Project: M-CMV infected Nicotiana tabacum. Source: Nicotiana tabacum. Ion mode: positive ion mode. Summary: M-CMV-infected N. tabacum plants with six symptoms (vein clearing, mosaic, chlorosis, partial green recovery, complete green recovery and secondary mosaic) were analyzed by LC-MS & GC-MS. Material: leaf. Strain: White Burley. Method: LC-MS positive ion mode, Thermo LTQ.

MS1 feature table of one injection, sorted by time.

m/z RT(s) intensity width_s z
389.2 182 3.3e4 3 -
392.9 182 2.2e4 1 -
416.1 182 2.1e4 3 -
358.3 182 2.1e4 4 -
489.7 182 1.5e4 6 -
430.2 182 1.4e4 3 -
394.1 182 1.3e4 4 -
447.3 182 1.3e4 3 -
519.2 182 5.3e4 3 1
142.1 182 5.1e4 2 -
212.2 182 3.1e4 6 -
553.8 182 3.0e4 2 1
330.2 182 2.2e4 3 -
313.3 182 2.1e4 5 -
559.3 182 2.0e4 4 -
552.9 182 1.6e4 3 -
616.5 182 1.3e4 7 -
454.3 183 3.8e4 2 1
605.9 183 1.5e4 1 -
462.2 183 1.4e4 9 -
337.2 183 1.4e4 8 -
411.4 183 6.5e4 2 1
260.0 183 3.4e4 2 -
209.2 183 3.1e4 6 -
517.5 183 2.4e4 8 -
461.7 183 1.6e4 3 -
343.4 183 1.3e4 4 -
443.4 184 3.6e4 4 1
494.9 184 2.1e4 8 -
518.0 184 1.8e4 5 -
509.2 184 1.3e4 5 -
324.2 184 1.9e4 7 -
138.0 185 6.4e4 3 -
256.1 185 5.3e4 2 -
252.2 185 4.2e4 2 -
281.2 185 1.7e4 6 -
307.3 185 1.7e4 2 -
429.7 185 1.6e4 3 -
108.0 185 1.5e4 9 -
89.1 185 1.3e4 13 -
